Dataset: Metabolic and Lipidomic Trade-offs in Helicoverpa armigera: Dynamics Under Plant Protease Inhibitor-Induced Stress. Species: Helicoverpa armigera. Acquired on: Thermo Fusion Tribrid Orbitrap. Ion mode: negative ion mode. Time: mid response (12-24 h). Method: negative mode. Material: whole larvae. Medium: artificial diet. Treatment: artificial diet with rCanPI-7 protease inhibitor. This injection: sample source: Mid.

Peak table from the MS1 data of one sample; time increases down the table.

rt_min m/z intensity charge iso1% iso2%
3.28 1041.6170 2.2e4 - - -
3.28 1085.6800 1.7e4 1 52 -
3.28 712.2779 1.3e4 1 49 74
3.28 1109.6052 1.1e4 - - -
3.28 686.3081 9.4e3 - - -
3.30 696.3059 6.5e4 1 40 15
3.30 567.3218 5.8e4 - - -
3.30 624.3063 4.6e4 - - -
3.30 650.3092 4.3e4 1 26 -
3.30 862.5946 3.7e4 - - -
3.30 618.3202 2.2e4 - - -
3.30 765.2967 2.0e4 - - -
3.30 608.3579 1.5e4 - - -
3.30 1129.6021 1.4e4 1 46 -
3.30 1145.6542 1.4e4 - - -
3.30 978.5743 1.1e4 - - -
3.30 953.5641 9.6e3 - - -
3.33 671.4180 9.0e4 - - -
3.33 478.3215 4.4e4 - - -
3.33 478.2639 3.0e4 - - -
3.33 1150.7205 1.2e4 1 66 -
3.33 1077.6696 1.0e4 - - -
3.33 653.4067 9.6e3 - - -
3.36 590.3225 4.5e4 1 27 -
3.36 608.2531 4.0e4 1 28 -
3.36 567.3826 1.5e4 - - -
3.36 1057.6030 1.4e4 - - -
3.36 1048.5703 1.4e4 - - -
3.36 610.3751 1.3e4 - - -
3.36 601.3385 1.1e4 - - -
3.39 478.2690 4.2e4 - - -
3.39 562.3671 2.2e4 - - -
3.39 931.5821 2.0e4 1 62 -
3.39 475.2038 1.8e4 - - -
3.39 481.4177 1.6e4 - - -
3.39 576.2722 1.5e4 - - -
3.39 578.2189 1.1e4 - - -
3.39 1042.6215 1.1e4 - - -
3.42 1135.6192 6.6e4 1 60 20
3.42 979.5792 5.4e4 1 60 17
3.42 692.2939 2.6e4 - - -
3.42 680.3269 2.5e4 1 33 -
3.42 718.2972 2.4e4 - - -
3.42 442.2971 1.7e4 - - -
3.42 816.3028 1.2e4 - - -
3.42 1197.6562 1.2e4 - - -
3.45 676.2406 2.7e4 1 31 -
3.45 1047.5673 1.8e4 - - -
3.45 604.2405 1.5e4 - - -
3.45 812.2162 1.4e4 - - -
3.45 707.3949 1.2e4 - - -
3.45 566.4051 1.2e4 - - -
3.45 672.2279 1.2e4 - - -
3.45 563.2752 1.1e4 - - -
3.45 1115.5553 9.8e3 - - -
3.48 750.2456 3.6e4 - - -
3.48 744.2282 1.7e4 - - -
3.51 682.2574 8.4e4 1 32 -
3.51 281.2488 8.2e4 1 21 -
3.51 536.2536 3.6e4 1 19 27
3.51 613.2704 2.8e4 - - -
3.51 562.2583 2.0e4 - - -
3.51 316.9482 2.0e4 - - -
3.51 378.9192 1.9e4 - - -
3.51 630.2440 1.8e4 - - -
3.51 384.9362 1.4e4 - - -
3.51 660.2633 9.4e3 - - -
3.54 361.1636 2.1e4 - - -
3.54 488.3597 1.8e4 - - -
3.54 538.3359 1.5e4 - - -
3.54 910.5925 1.5e4 - - -
3.54 248.9608 1.4e4 - - -
3.54 409.3401 9.9e3 - - -
3.57 888.6103 8.5e4 1 50 13
3.57 480.3084 7.1e4 1 45 -
3.57 930.6571 5.8e4 1 57 17
3.57 623.4544 4.8e4 1 40 -
3.57 819.6235 4.4e4 1 50 -
3.57 894.5946 3.5e4 1 42 -
3.57 639.4494 3.5e4 1 35 -
3.57 333.2208 2.7e4 - - -
3.57 321.2109 2.5e4 1 19 -
3.57 467.2658 2.3e4 - - -
3.57 936.5626 2.3e4 1 44 -
3.57 625.4703 1.9e4 - - -
3.57 445.2842 1.8e4 - - -
3.57 327.2546 1.4e4 - - -
3.57 428.3028 1.4e4 - - -
3.57 428.2843 1.4e4 - - -
3.57 809.5603 1.4e4 - - -
3.57 353.2160 1.0e4 - - -
3.57 465.3224 9.6e3 - - -
3.62 409.2923 4.8e4 - - -
3.62 529.3064 3.8e4 - - -
3.62 1017.5772 1.7e4 - - -
3.62 783.5439 1.4e4 - - -
3.62 395.3171 1.3e4 - - -
3.65 893.5917 5.7e4 - - -
3.65 339.2178 1.5e4 - - -
3.65 451.3432 9.8e3 - - -
3.68 637.4332 5.6e4 1 40 -
3.68 529.2625 4.6e4 1 30 -
3.68 478.3326 1.6e4 - - -
3.68 849.5021 1.4e4 1 78 -
3.71 473.2835 9.7e4 - - -
3.71 342.2654 7.9e4 1 25 -
3.71 478.3153 6.2e4 - - -
3.71 459.2970 5.9e4 1 30 -
3.71 537.3290 3.5e4 - - -
3.71 409.3253 2.8e4 - - -
3.71 467.3387 1.1e4 - - -
3.74 529.2580 4.2e4 1 33 -
3.74 504.3103 3.3e4 1 29 -
3.74 478.3291 2.3e4 - - -
3.74 529.2512 2.0e4 - - -
3.74 529.2426 1.2e4 - - -
3.74 505.2925 1.1e4 - - -
3.74 399.3120 1.0e4 - - -
3.77 374.2916 6.0e4 1 21 -
3.80 447.3124 9.5e3 - - -
3.80 395.2808 9.5e3 - - -
3.83 621.4384 6.6e4 1 37 -
3.83 619.4225 4.8e4 1 40 -
3.83 265.1482 2.8e4 - - -
3.83 383.3169 1.8e4 - - -
3.83 441.2503 1.4e4 - - -
3.83 601.3030 1.3e4 - - -
3.83 635.4177 1.3e4 - - -
3.83 617.2975 1.1e4 - - -
3.83 604.3217 9.8e3 - - -
3.83 626.4729 9.4e3 - - -
3.86 599.3214 4.0e4 1 27 -
3.86 381.3016 3.3e4 1 25 -
3.86 640.1993 2.0e4 1 47 -
3.86 417.2861 1.5e4 1 33 -
3.86 410.3269 1.3e4 - - -
3.86 381.2472 9.5e3 - - -
3.89 653.4283 3.3e4 1 41 -
3.89 236.1056 2.2e4 - - -
3.89 365.2313 1.7e4 - - -
3.89 364.2628 1.1e4 - - -
3.89 562.3523 1.1e4 - - -
3.89 489.2608 1.0e4 - - -
3.91 257.2125 6.2e4 1 16 -
3.91 358.2522 3.5e4 1 24 31
3.91 337.2000 3.3e4 1 15 -
3.91 329.0472 2.8e4 - - -
3.91 474.2873 2.7e4 - - -
3.91 401.0868 2.5e4 - - -
3.91 364.2862 1.2e4 - - -
3.94 682.2572 6.1e4 1 30 -
3.94 707.3943 3.8e4 1 39 29
3.94 376.2861 2.1e4 - - -
3.94 377.2735 1.8e4 - - -
3.94 449.3275 1.7e4 - - -
3.94 489.2783 1.4e4 - - -
3.94 725.4859 1.0e4 - - -
3.97 781.5275 1.0e5 1 52 14
3.97 604.2409 1.2e4 - - -
3.97 442.1670 1.1e4 - - -
3.97 479.2479 1.0e4 - - -
3.97 397.1692 9.9e3 - - -
4.00 969.5660 4.7e4 1 69 27
4.00 770.3099 4.4e4 - - -
4.00 719.4023 4.0e4 1 43 -
4.00 673.3966 3.8e4 1 42 -
4.00 687.4125 3.3e4 1 44 -
4.00 437.3276 2.6e4 1 27 -
4.00 603.3186 2.3e4 - - -
4.00 457.2813 2.0e4 1 37 -
4.00 628.1989 1.9e4 - - -
4.00 483.3250 1.8e4 1 43 -
4.00 573.3074 1.7e4 1 38 -
4.00 524.3005 1.6e4 - - -
4.00 744.2282 1.4e4 - - -
4.00 363.2157 1.1e4 - - -
4.00 569.2962 1.0e4 - - -
4.03 580.3401 5.0e4 1 35 -
4.03 397.3074 3.2e4 1 20 -
4.03 750.2446 2.9e4 - - -
4.03 429.2861 2.6e4 1 27 27
4.03 733.4181 2.3e4 1 58 -
4.03 603.4275 2.1e4 - - -
4.03 582.1931 1.3e4 - - -
4.03 343.2493 9.9e3 - - -
4.03 619.3198 9.7e3 - - -
4.03 812.2151 9.5e3 - - -
4.03 660.3503 9.5e3 - - -
4.06 581.3701 4.3e4 1 41 -
4.06 473.3276 3.9e4 1 43 -
4.06 779.5115 3.7e4 1 66 -
4.06 777.4595 2.9e4 1 48 21
4.06 546.2716 2.8e4 - - -
4.06 643.2588 2.3e4 1 54 -
4.06 637.3072 1.6e4 - - -
4.06 393.3014 1.4e4 - - -
4.06 568.2917 1.4e4 - - -
4.06 809.5588 1.1e4 1 75 -
4.06 614.3424 1.0e4 - - -
4.06 709.3732 1.0e4 1 62 -
